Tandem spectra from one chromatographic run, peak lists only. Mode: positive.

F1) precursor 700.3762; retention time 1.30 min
m/z (Th);height [%]
665.174;5
663.170;6
607.142;5
547.320;18
546.316;44
421.221;3
420.216;21
419.212;76
306.123;6
293.110;19
292.107;92
265.113;16
264.110;100
164.086;6
149.036;12
121.038;5
100.083;4

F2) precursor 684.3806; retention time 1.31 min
m/z (Th);height [%]
531.322;8
530.320;22
446.299;3
404.219;14
403.217;60
277.114;19
276.111;99
249.118;17
248.114;100
165.089;4
164.086;34
156.080;8
150.068;4
128.081;4

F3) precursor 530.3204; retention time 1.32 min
m/z (Th);height [%]
530.315;6
406.213;3
404.220;6
403.216;18
388.169;10
277.114;10
276.110;53
249.117;18
248.114;100
190.070;4
165.089;4
164.086;55
156.082;3
121.040;3
100.084;3

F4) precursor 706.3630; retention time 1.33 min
m/z (Th);height [%]
706.362;100
667.179;1
662.390;1
624.342;2
623.342;5
622.341;12
609.137;1
607.145;1
542.241;1
500.257;1
440.214;1
437.189;1
434.257;1
433.137;1
431.241;2
420.217;1
298.089;1
293.195;1
292.112;1
273.089;1
265.111;1
264.111;1

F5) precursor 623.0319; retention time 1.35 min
m/z (Th);height [%]
623.032;100
558.016;28
541.007;9
540.004;89
477.985;34
475.989;19
457.978;5
455.983;15
415.967;12
413.972;12
393.964;21
353.947;4
351.952;8
331.945;10
289.931;5

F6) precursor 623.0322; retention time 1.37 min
m/z (Th);height [%]
623.032;100
558.016;30
541.009;10
540.004;86
477.986;34
475.991;18
457.979;5
455.984;16
415.967;12
413.972;11
395.960;4
393.964;17
353.947;4
351.951;7
331.945;10
289.932;5

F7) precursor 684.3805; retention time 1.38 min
m/z (Th);height [%]
681.199;4
531.324;7
530.320;27
446.297;4
404.219;16
403.217;59
277.114;19
276.110;100
249.117;16
248.114;97
165.090;4
164.086;29
156.080;8
128.081;4

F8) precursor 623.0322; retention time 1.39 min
m/z (Th);height [%]
623.032;100
558.015;31
541.007;11
540.005;89
478.986;4
477.986;38
475.990;23
457.980;5
455.983;19
415.968;14
413.971;13
395.961;4
393.964;20
373.956;4
353.948;5
351.953;9
333.940;4
331.944;12
291.927;4
290.916;4
289.931;8
287.938;4
269.924;4
125.966;4

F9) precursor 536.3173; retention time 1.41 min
m/z (Th);height [%]
536.318;79
505.293;10
504.290;25
420.266;5
410.218;15
409.214;71
378.190;19
377.187;100
294.167;3
293.162;11
261.133;4
100.083;4

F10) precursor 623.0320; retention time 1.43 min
m/z (Th);height [%]
623.031;100
559.017;5
558.016;27
541.007;10
540.004;84
477.986;33
475.990;18
457.981;6
455.982;16
415.966;10
413.972;13
393.964;17
351.952;8
331.945;10
289.931;4

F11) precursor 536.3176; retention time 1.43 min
m/z (Th);height [%]
536.318;82
505.293;5
504.289;29
420.269;5
411.218;4
410.216;15
409.214;66
406.253;3
378.189;20
377.187;100
293.161;12
261.133;5

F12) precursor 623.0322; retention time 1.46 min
m/z (Th);height [%]
623.032;100
558.014;28
541.008;8
540.004;90
477.986;32
475.990;18
457.979;6
455.983;14
415.966;12
413.971;14
393.964;18
353.949;4
351.951;7
331.945;9
329.950;4
290.917;4
289.932;5
269.924;5

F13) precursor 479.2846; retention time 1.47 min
m/z (Th);height [%]
479.285;100
477.270;2
390.174;1
388.234;1
344.193;5
343.190;24
238.090;4
166.064;2
121.040;1
105.042;1

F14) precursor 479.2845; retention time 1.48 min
m/z (Th);height [%]
479.284;100
477.273;1
390.171;1
344.194;6
343.190;26
238.090;5
182.058;1
166.063;2
146.095;1
105.041;1

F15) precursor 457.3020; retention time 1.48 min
m/z (Th);height [%]
424.217;3
370.208;5
354.210;6
322.210;11
321.208;56
198.094;3
186.112;7
185.109;56
184.078;8
169.085;10
168.081;100
153.080;13
146.059;5
137.054;5
136.051;55
120.076;4

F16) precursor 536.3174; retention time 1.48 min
m/z (Th);height [%]
536.318;68
533.347;4
505.294;9
504.291;26
438.276;3
420.267;4
410.217;16
409.214;69
406.253;5
379.193;4
378.189;22
377.187;100
309.165;3
294.166;3
293.161;15
280.107;4
261.132;3
192.082;3
165.069;5

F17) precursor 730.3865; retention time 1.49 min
m/z (Th);height [%]
577.333;12
576.328;33
450.227;20
449.224;74
324.219;4
323.122;20
322.119;100
294.122;3
289.155;12
288.149;22
248.115;5
224.148;8
204.083;3
203.088;3
190.069;9
189.072;12
182.099;4
164.086;8
157.049;3
156.080;7
156.043;42
128.082;4
128.046;3
121.038;5
99.015;4

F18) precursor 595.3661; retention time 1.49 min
m/z (Th);height [%]
593.350;3
472.320;3
471.320;12
341.134;7
327.176;8
326.140;21
325.136;100
324.133;4
323.133;9
310.165;5
309.164;9
309.131;5
308.128;16
307.125;63
306.118;5
305.116;7
275.105;6
257.091;5
210.133;3
202.104;5
105.042;4

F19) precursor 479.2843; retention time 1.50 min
m/z (Th);height [%]
479.284;100
477.271;2
442.231;2
388.237;1
344.195;6
343.190;26
239.094;2
238.089;19
182.060;1
166.062;3
164.048;1
146.093;1
105.042;2

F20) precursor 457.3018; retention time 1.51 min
m/z (Th);height [%]
424.214;7
422.216;5
392.187;3
390.189;6
388.237;4
384.223;3
372.205;4
370.209;11
368.228;5
356.210;5
355.217;3
354.211;18
322.209;12
321.207;51
198.094;11
186.111;5
185.109;49
184.077;24
169.083;9
168.081;100
153.080;11
146.057;14
137.055;5
136.052;50
120.076;11
114.027;10
109.074;4
102.063;4

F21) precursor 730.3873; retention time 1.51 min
m/z (Th);height [%]
577.330;14
576.328;36
451.230;3
450.226;21
449.224;81
323.122;20
322.119;100
306.122;5
294.124;3
289.156;12
288.147;19
278.126;4
248.112;5
224.149;8
204.087;4
203.088;4
190.068;8
189.073;13
164.086;8
161.038;3
157.046;4
156.080;6
156.044;45
128.082;5
128.045;3
121.039;8
99.015;5

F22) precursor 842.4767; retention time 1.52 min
m/z (Th);height [%]
811.234;4
810.235;11
809.239;16
808.236;39
739.405;4
595.098;3
532.245;7
523.378;5
518.227;4
485.281;8
484.278;20
479.286;4
470.261;4
460.188;5
439.331;11
438.328;34
406.145;10
405.142;32
383.283;9
359.177;4
358.175;21
357.173;100
357.120;4
343.158;4
311.223;13
292.092;4
272.116;12
244.120;7
229.139;3
213.142;5
199.126;7
156.080;6
116.044;4

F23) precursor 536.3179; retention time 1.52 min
m/z (Th);height [%]
536.316;75
534.361;15
533.350;36
505.291;12
504.293;30
438.277;4
420.259;6
410.217;18
409.213;72
408.254;4
407.250;31
406.250;85
391.199;6
388.238;8
378.190;26
377.186;100
360.206;4
327.176;9
309.167;10
307.130;6
306.114;6
294.193;5
293.165;16
292.143;5
291.150;6
285.069;4
280.106;10
261.134;7
252.111;5
220.078;8
179.086;6
178.104;4
165.070;10
164.084;13
121.036;6
105.042;9

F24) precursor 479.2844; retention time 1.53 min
m/z (Th);height [%]
479.285;100
477.270;3
442.229;2
426.217;1
426.149;1
424.216;3
392.267;1
390.254;1
390.172;2
388.238;1
388.176;1
345.196;1
344.192;5
343.191;24
239.093;3
238.090;26
182.060;2
167.066;1
166.063;8
164.047;1
111.014;1
105.041;1

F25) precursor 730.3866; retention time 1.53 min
m/z (Th);height [%]
577.329;11
576.327;32
451.228;4
450.227;20
449.223;73
424.220;4
323.122;22
322.119;100
306.123;4
289.154;10
288.147;20
278.125;4
248.115;3
224.148;5
204.085;4
203.089;4
190.069;9
189.072;11
164.086;9
156.079;7
156.043;40
128.082;4
128.046;3
121.038;7
99.015;3

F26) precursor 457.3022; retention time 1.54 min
m/z (Th);height [%]
424.214;14
422.215;5
406.196;4
392.188;7
390.189;10
388.237;5
384.221;7
372.207;5
371.211;4
370.208;22
369.232;4
368.227;10
356.208;10
355.216;7
354.212;28
334.228;5
322.210;11
321.207;48
198.094;8
186.110;7
186.096;6
185.109;52
184.077;22
169.085;9
168.081;100
153.080;14
146.058;10
137.055;4
136.051;49
120.075;13
116.044;4
114.028;9
109.074;4
102.062;5
88.044;4
70.031;3

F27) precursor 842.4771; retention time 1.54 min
m/z (Th);height [%]
811.232;4
810.236;8
809.238;9
808.235;30
532.244;9
485.284;6
484.277;22
479.282;5
470.262;3
460.189;4
439.330;9
438.328;30
406.143;7
405.142;33
383.284;7
358.176;21
357.173;100
343.159;3
312.224;3
311.222;13
292.087;4
272.115;11
244.118;7
243.155;4
213.142;5
199.126;4
182.098;3
156.081;4
116.043;5

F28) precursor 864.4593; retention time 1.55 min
m/z (Th);height [%]
864.458;100
819.457;3
818.469;5
817.473;4
816.481;6
763.459;6
762.453;24
761.447;48
724.332;3
711.325;3
621.327;5
610.284;3
609.270;4
595.249;2
579.393;5
577.374;3
561.381;4
543.365;3
536.317;3
533.354;5
491.296;4
480.290;5
479.287;11
478.209;5
460.196;4
426.226;3
424.217;5
345.189;5
343.171;9
328.172;4
327.174;16
325.154;5
309.162;19
291.147;4
275.104;8
257.090;4

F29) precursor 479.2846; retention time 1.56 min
m/z (Th);height [%]
479.285;100
477.268;2
462.312;1
444.231;1
442.229;2
426.216;2
426.147;1
424.216;3
404.192;1
391.177;1
390.171;3
389.242;1
388.241;2
388.171;1
344.195;6
343.190;25
239.093;2
238.090;13
226.088;1
195.105;1
182.059;3
167.066;1
166.063;13
164.045;1
120.075;1
111.014;2
105.041;2

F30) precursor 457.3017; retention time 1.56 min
m/z (Th);height [%]
424.216;11
422.213;5
392.188;6
390.189;10
388.238;4
386.225;3
384.222;8
372.205;7
371.211;5
370.208;25
368.227;9
356.209;10
355.214;8
354.211;36
334.227;3
322.209;13
321.207;47
198.094;8
186.108;7
186.095;7
185.109;54
184.078;19
169.084;12
168.081;100
153.080;11
146.058;7
137.056;3
136.051;50
120.075;17
116.044;4
114.027;8
109.073;5
105.041;4
102.063;5
88.045;5

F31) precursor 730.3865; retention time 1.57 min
m/z (Th);height [%]
577.329;9
576.326;29
451.232;4
450.227;17
449.224;71
424.215;7
323.122;16
322.119;100
306.122;4
294.123;3
289.153;13
288.148;18
249.120;3
224.150;7
204.087;3
203.090;4
190.069;11
189.072;12
164.085;7
157.046;3
156.080;5
156.043;40
128.081;3
121.039;11
99.014;5

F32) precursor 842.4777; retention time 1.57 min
m/z (Th);height [%]
842.477;4
811.236;5
810.232;14
809.237;20
808.235;46
740.413;3
739.411;4
533.250;4
532.243;8
485.282;9
484.275;26
479.283;4
460.186;6
439.330;10
438.329;36
406.146;8
405.142;32
383.283;6
358.177;26
357.173;100
357.121;4
311.223;15
292.089;5
272.115;8
244.119;9
243.156;4
229.139;3
213.143;4
199.127;6
182.099;4
156.079;9
116.044;5

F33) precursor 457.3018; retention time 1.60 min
m/z (Th);height [%]
455.252;4
454.248;7
425.219;6
424.216;24
422.218;6
406.202;4
392.186;7
390.187;10
388.240;5
384.220;10
372.206;11
371.209;6
370.206;25
368.227;15
356.210;12
355.216;6
354.210;36
322.211;11
321.206;51
198.094;12
186.111;5
186.092;6
185.108;52
184.078;31
169.085;14
168.081;100
153.080;14
146.059;19
137.054;7
136.051;51
120.076;19
114.028;11
105.042;6
102.062;6
95.056;7
88.046;6

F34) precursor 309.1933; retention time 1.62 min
m/z (Th);height [%]
307.146;15
293.201;10
269.219;15
268.214;100
257.091;9
251.206;18
250.203;54
245.095;8
239.084;7
236.117;7
235.116;50
233.177;11
231.073;6
222.205;6
217.057;8
213.063;5
182.134;7
177.105;5
168.118;11
159.094;7
135.093;11
131.060;6
123.091;10
121.074;13
121.037;7
119.058;9
109.072;8
107.057;16
105.042;7
98.068;5
95.056;26
93.038;7
91.025;9
81.038;11
79.022;12
67.021;8

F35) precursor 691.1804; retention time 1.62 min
m/z (Th);height [%]
691.179;21
655.204;5
479.095;4
477.098;7
455.128;8
454.128;7
453.125;29
451.099;6
449.102;8
436.111;5
435.111;16
417.156;5
240.037;4
239.034;39
238.050;6
227.069;3
221.022;4
217.067;4
216.071;11
215.068;100
212.040;8
211.036;76
200.020;24
199.042;11
198.040;93
193.025;13
182.007;8
180.028;9
157.055;3
154.046;3
129.971;5
121.075;6
86.065;11

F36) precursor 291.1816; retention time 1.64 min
m/z (Th);height [%]
291.181;100
227.079;3
217.139;4
197.037;5
169.076;4
164.086;10
145.028;5
135.094;3
131.060;3
123.091;8
121.074;4
117.042;3
105.042;3
99.015;16
95.055;7
93.041;5

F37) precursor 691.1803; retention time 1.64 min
m/z (Th);height [%]
691.180;22
655.202;5
479.096;5
477.098;7
455.128;8
454.127;6
453.124;27
451.099;5
449.102;9
436.111;5
435.111;15
417.155;7
240.037;5
239.033;41
238.049;5
227.069;3
221.021;4
217.066;4
216.071;11
215.068;100
213.033;3
212.039;9
211.037;82
200.020;26
199.042;11
198.040;93
193.025;14
182.007;9
180.028;9
157.056;3
154.045;4
129.970;5
121.075;6
86.065;11

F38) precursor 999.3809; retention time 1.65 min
m/z (Th);height [%]
718.160;3
717.158;13
716.163;23
715.160;75
714.166;36
713.162;100
680.186;4
679.184;14
678.188;11
677.185;34

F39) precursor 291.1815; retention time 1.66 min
m/z (Th);height [%]
291.182;100
272.146;3
243.074;5
201.112;3
164.086;24
163.093;4
145.079;6
135.093;7
133.077;5
131.059;4
121.075;5
121.039;4
119.058;3
109.075;3
107.058;3
99.014;21
97.034;6
85.034;3
81.037;9
79.022;6

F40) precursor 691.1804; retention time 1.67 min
m/z (Th);height [%]
691.180;20
655.203;5
479.095;4
477.098;7
455.129;8
454.128;6
453.124;28
451.100;5
449.102;8
436.111;4
435.111;15
417.156;5
240.037;5
239.034;40
238.050;5
227.069;3
221.022;4
217.068;4
216.071;10
215.068;100
213.034;3
212.040;9
211.036;82
200.020;24
199.042;11
198.040;98
193.025;15
182.007;9
180.028;9
157.056;3
154.046;3
129.971;5
121.075;6
86.065;11

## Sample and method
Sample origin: Moorena bouillonii
MS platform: impact HD
This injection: material: cyanobacterial biomass; shrimp association: shrimp; setting: Guam; latitude and longitude as deposited: 13.32 N, 144.65 E; extract: dichloromethane-methanol (2:1)
Project: Moorena bouillonii extracts
